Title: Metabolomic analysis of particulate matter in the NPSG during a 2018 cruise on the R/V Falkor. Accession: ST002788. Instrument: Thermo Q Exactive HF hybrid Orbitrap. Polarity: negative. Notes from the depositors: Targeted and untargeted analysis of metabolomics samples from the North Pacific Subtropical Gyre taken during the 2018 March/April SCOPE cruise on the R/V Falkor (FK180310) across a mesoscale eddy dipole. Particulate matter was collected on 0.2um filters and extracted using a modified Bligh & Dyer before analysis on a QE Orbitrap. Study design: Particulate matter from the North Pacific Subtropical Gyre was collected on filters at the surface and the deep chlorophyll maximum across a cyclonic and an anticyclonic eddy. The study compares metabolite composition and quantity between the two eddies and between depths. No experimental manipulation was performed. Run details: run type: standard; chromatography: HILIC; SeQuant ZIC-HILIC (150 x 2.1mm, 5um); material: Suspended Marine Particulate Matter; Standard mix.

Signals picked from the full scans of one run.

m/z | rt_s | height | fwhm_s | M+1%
80.916 | 600 | 3.4e5 | 13 | -
60.967 | 600 | 2.1e5 | 9 | -
174.077 | 600 | 1.9e5 | 14 | -
243.099 | 601 | 5.2e5 | 12 | -
249.098 | 601 | 1.3e5 | 27 | -
255.924 | 601 | 9.9e4 | 9 | -
256.236 | 602 | 1.2e5 | 33 | -
115.003 | 602 | 5.6e5 | 14 | -
227.295 | 602 | 1.7e5 | 25 | -
95.979 | 602 | 1.6e5 | 66 | -
96.976 | 602 | 1.1e5 | 22 | -
115.039 | 603 | 3.3e5 | 22 | -
60.016 | 603 | 1.4e5 | 41 | -
210.059 | 604 | 1.3e5 | 121 | -
148.051 | 605 | 3.9e5 | 11 | -
186.078 | 605 | 2.0e5 | 6 | -
146.071 | 605 | 1.4e5 | 22 | -
171.102 | 605 | 1.2e5 | 34 | -
76.969 | 606 | 3.6e5 | 105 | -
160.051 | 606 | 1.2e5 | 9 | -
61.009 | 607 | 1.6e5 | 16 | -
91.058 | 607 | 1.3e5 | 9 | -
61.003 | 608 | 4.0e5 | 7 | -
65.013 | 610 | 6.3e5 | 6 | -
68.013 | 610 | 5.5e5 | 12 | -
136.051 | 610 | 3.5e5 | 6 | -
131.035 | 610 | 3.2e5 | 8 | -
138.066 | 610 | 1.9e5 | 18 | -
96.056 | 610 | 1.7e5 | 10 | -
149.046 | 610 | 1.4e5 | 13 | -
107.043 | 611 | 3.0e5 | 10 | -
193.973 | 611 | 1.2e5 | 56 | -
60.974 | 611 | 1.9e5 | 14 | -
146.024 | 611 | 1.0e5 | 10 | -
111.019 | 612 | 1.4e5 | 20 | -
141.001 | 612 | 1.0e5 | 14 | -
155.058 | 613 | 2.0e5 | 20 | -
318.097 | 614 | 1.6e5 | 7 | -
134.960 | 615 | 1.9e5 | 33 | -
231.087 | 615 | 1.8e5 | 40 | -
92.024 | 616 | 4.3e5 | 19 | -
82.040 | 616 | 3.4e5 | 7 | -
95.024 | 616 | 2.8e5 | 16 | -
177.077 | 616 | 2.6e5 | 10 | -
85.028 | 616 | 2.1e5 | 77 | -
93.008 | 616 | 1.8e5 | 19 | -
206.075 | 616 | 1.7e5 | 37 | -
171.006 | 616 | 1.3e5 | 14 | -
60.869 | 617 | 5.7e5 | 5 | -
105.045 | 617 | 4.2e5 | 5 | -
171.067 | 617 | 3.6e5 | 6 | -
136.051 | 617 | 3.5e5 | 10 | -
133.051 | 617 | 2.4e5 | 5 | -
201.077 | 617 | 1.9e5 | 13 | -
187.061 | 617 | 1.8e5 | 32 | -
208.950 | 617 | 1.4e5 | 10 | -
116.024 | 617 | 1.1e5 | 8 | -
60.763 | 617 | 9.9e4 | 9 | -
154.061 | 617 | 9.9e4 | 16 | -
149.046 | 618 | 1.9e5 | 8 | -
144.056 | 618 | 1.6e5 | 14 | -
126.002 | 619 | 1.0e5 | 11 | -
227.298 | 620 | 1.6e5 | 20 | -
171.102 | 620 | 1.2e5 | 61 | -
60.870 | 621 | 5.2e5 | 14 | -
311.399 | 621 | 1.1e5 | 14 | -
150.950 | 623 | 1.1e5 | 5 | -
111.936 | 623 | 1.1e5 | 16 | -
128.032 | 624 | 5.1e5 | 13 | -
311.898 | 624 | 1.8e5 | 44 | -
215.074 | 624 | 1.7e5 | 214 | -
92.049 | 624 | 1.3e5 | 12 | -
60.947 | 627 | 1.5e5 | 11 | -
61.004 | 628 | 1.4e5 | 13 | -
84.008 | 629 | 1.3e5 | 29 | -
137.035 | 629 | 1.2e5 | 17 | -
108.019 | 629 | 1.0e5 | 6 | -
164.046 | 629 | 9.9e4 | 8 | -
96.969 | 630 | 7.0e5 | 14 | -
68.013 | 630 | 3.4e5 | 8 | -
60.957 | 630 | 3.2e5 | 36 | -
111.055 | 630 | 1.8e5 | 6 | -
61.036 | 630 | 1.6e5 | 23 | -
255.923 | 630 | 1.3e5 | 9 | -
110.035 | 630 | 1.3e5 | 5 | -
221.067 | 630 | 1.3e5 | 24 | -
60.967 | 630 | 3.6e5 | 23 | -
65.013 | 631 | 2.8e5 | 5 | -
149.046 | 631 | 1.6e5 | 24 | -
60.974 | 631 | 1.5e5 | 18 | -
75.008 | 631 | 1.2e5 | 8 | -
196.025 | 631 | 1.2e5 | 15 | -
243.124 | 631 | 9.9e4 | 10 | -
145.051 | 632 | 6.5e5 | 7 | -
61.017 | 632 | 5.0e5 | 9 | -
120.056 | 632 | 3.6e5 | 19 | -
100.985 | 632 | 2.1e5 | 61 | -
127.039 | 632 | 1.9e5 | 92 | -
93.008 | 632 | 1.4e5 | 6 | -
116.024 | 632 | 1.2e5 | 5 | -
60.974 | 633 | 1.6e5 | 22 | -
135.982 | 633 | 1.6e5 | 51 | -
61.009 | 633 | 1.6e5 | 8 | -
105.959 | 633 | 1.6e5 | 110 | -
143.107 | 634 | 3.1e5 | 55 | -
321.050 | 634 | 1.3e5 | 11 | -
99.044 | 635 | 1.6e5 | 70 | -
61.009 | 635 | 1.4e5 | 38 | -
146.024 | 635 | 1.1e5 | 21 | -
215.092 | 637 | 1.4e5 | 77 | -
185.041 | 638 | 1.7e5 | 10 | -
128.034 | 638 | 1.3e5 | 23 | -
97.065 | 638 | 1.2e5 | 5 | -
311.399 | 638 | 1.0e5 | 6 | -
60.870 | 639 | 5.9e5 | 7 | -
168.015 | 639 | 2.6e5 | 10 | -
114.935 | 639 | 3.8e5 | 109 | -
127.050 | 639 | 1.5e5 | 16 | -
342.113 | 640 | 1.4e5 | 12 | -
60.979 | 641 | 1.2e5 | 4 | -
159.066 | 642 | 3.4e5 | 78 | -
202.073 | 642 | 1.7e5 | 24 | -
68.013 | 643 | 7.7e5 | 5 | -
341.109 | 643 | 7.4e5 | 14 | -
65.013 | 643 | 7.0e5 | 5 | -
92.024 | 643 | 6.2e5 | 4 | -
122.035 | 643 | 6.0e5 | 5 | -
131.035 | 643 | 5.8e5 | 11 | -
82.029 | 643 | 5.6e5 | 4 | -
82.040 | 643 | 5.4e5 | 5 | -
136.051 | 643 | 5.3e5 | 4 | -
134.035 | 643 | 4.9e5 | 5 | -
148.051 | 643 | 4.8e5 | 4 | -
120.056 | 643 | 4.7e5 | 9 | -
157.051 | 643 | 4.7e5 | 4 | -
121.051 | 643 | 4.7e5 | 7 | -
150.066 | 643 | 4.5e5 | 9 | -
81.045 | 643 | 4.5e5 | 4 | -
163.062 | 643 | 4.3e5 | 7 | -
105.045 | 643 | 4.3e5 | 14 | -
171.067 | 643 | 4.2e5 | 4 | -
130.040 | 643 | 4.1e5 | 5 | -
118.040 | 643 | 4.0e5 | 5 | -
133.051 | 643 | 3.8e5 | 4 | -
162.067 | 643 | 3.7e5 | 6 | -
123.055 | 643 | 3.6e5 | 4 | -
175.061 | 643 | 3.6e5 | 4 | -
110.035 | 643 | 3.4e5 | 3 | -
186.078 | 643 | 3.3e5 | 9 | -
107.024 | 643 | 3.3e5 | 6 | -
95.024 | 643 | 2.9e5 | 14 | -
124.051 | 643 | 2.7e5 | 14 | -
111.055 | 643 | 2.7e5 | 16 | -
187.061 | 643 | 2.7e5 | 4 | -
147.067 | 643 | 2.6e5 | 14 | -
189.077 | 643 | 2.5e5 | 7 | -
289.042 | 643 | 2.5e5 | 11 | -
125.035 | 643 | 2.4e5 | 5 | -
352.146 | 643 | 2.4e5 | 14 | -
93.008 | 643 | 2.3e5 | 12 | -
86.024 | 643 | 2.2e5 | 5 | -
172.062 | 643 | 2.2e5 | 7 | -
121.040 | 643 | 2.2e5 | 12 | -
90.009 | 643 | 2.1e5 | 11 | -
138.066 | 643 | 2.1e5 | 16 | -
98.024 | 643 | 2.1e5 | 15 | -
375.119 | 643 | 2.0e5 | 14 | -
203.093 | 643 | 1.6e5 | 17 | -
119.024 | 643 | 1.4e5 | 18 | -
185.082 | 643 | 1.4e5 | 25 | -
213.149 | 643 | 1.0e5 | 14 | -
123.901 | 644 | 7.4e5 | 32 | -
156.000 | 644 | 4.9e5 | 192 | -
125.899 | 644 | 2.8e5 | 11 | -
249.970 | 644 | 2.5e5 | 17 | -
560.877 | 645 | 1.7e5 | 18 | -
280.104 | 645 | 1.5e5 | 9 | -
196.025 | 645 | 1.1e5 | 10 | -
60.870 | 646 | 4.8e5 | 11 | -
138.019 | 646 | 9.8e4 | 6 | -
136.051 | 647 | 3.7e5 | 10 | -
122.035 | 647 | 3.7e5 | 6 | -
163.062 | 647 | 3.5e5 | 11 | -
116.024 | 647 | 1.9e5 | 8 | -
198.078 | 647 | 1.7e5 | 15 | -
96.008 | 647 | 1.2e5 | 11 | -
92.024 | 648 | 4.3e5 | 9 | -
135.970 | 648 | 1.6e5 | 120 | -
263.114 | 648 | 1.5e5 | 14 | -
114.019 | 648 | 1.5e5 | 7 | -
94.963 | 648 | 1.1e5 | 5 | -
96.976 | 648 | 1.0e5 | 31 | -
331.115 | 649 | 5.9e5 | 10 | 13
96.969 | 649 | 5.2e5 | 25 | -
61.036 | 649 | 1.9e5 | 9 | -
60.947 | 649 | 1.7e5 | 7 | -
289.130 | 649 | 1.3e5 | 57 | -
61.005 | 649 | 1.2e5 | 5 | -
287.125 | 650 | 2.8e5 | 7 | -
60.977 | 650 | 1.2e5 | 9 | -
